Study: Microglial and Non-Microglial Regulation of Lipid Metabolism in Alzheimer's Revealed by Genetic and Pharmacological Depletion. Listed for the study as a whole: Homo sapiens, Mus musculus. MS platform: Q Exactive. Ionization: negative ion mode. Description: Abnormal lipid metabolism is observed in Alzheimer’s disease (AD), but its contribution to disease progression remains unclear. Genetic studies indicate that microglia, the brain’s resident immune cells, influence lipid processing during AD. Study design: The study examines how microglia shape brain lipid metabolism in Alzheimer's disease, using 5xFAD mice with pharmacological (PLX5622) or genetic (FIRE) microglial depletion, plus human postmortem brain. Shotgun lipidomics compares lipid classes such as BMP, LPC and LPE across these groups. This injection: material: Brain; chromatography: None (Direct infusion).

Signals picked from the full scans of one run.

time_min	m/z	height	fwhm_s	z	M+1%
3.74	532.296	3.6e4	19	-	-
3.74	628.379	3.5e4	5	-	-
3.74	530.371	3.5e4	5	-	-
3.74	651.472	3.0e4	3	-	-
3.75	632.445	3.9e4	8	-	-
3.75	746.557	3.4e4	4	-	-
3.75	753.558	3.3e4	5	-	-
3.76	987.916	3.4e4	11	-	-
3.77	715.563	3.9e4	5	-	-
3.78	544.369	3.7e4	14	-	-
3.79	855.520	3.8e4	8	-	-
3.80	851.518	2.7e4	3	-	-
3.81	955.926	3.0e4	5	-	-
3.82	822.478	3.3e4	7	-	-
3.82	685.588	3.2e4	4	-	-
3.82	873.519	3.0e4	9	-	-
3.82	830.624	2.9e4	5	-	-
3.84	877.622	4.0e4	4	-	-
3.84	760.483	3.7e4	4	-	-
3.84	626.525	3.1e4	4	-	-
3.86	888.931	3.9e4	8	-	-
3.86	730.562	3.5e4	7	-	-
3.86	655.504	3.0e4	4	-	-
3.86	846.477	2.7e4	3	-	-
3.88	824.527	4.0e4	12	-	-
3.88	768.953	3.5e4	4	-	-
3.88	591.400	3.4e4	7	-	-
3.89	856.496	4.1e4	9	-	-
3.89	848.562	3.5e4	7	-	-
3.90	890.680	3.9e4	6	-	-
3.90	988.925	2.8e4	5	-	-
3.90	654.556	2.8e4	5	-	-
3.92	753.559	3.7e4	4	-	-
3.93	810.941	4.0e4	11	-	-
3.93	838.536	3.8e4	6	-	-
3.93	820.602	4.1e4	9	-	-
3.94	925.921	4.2e4	6	-	-
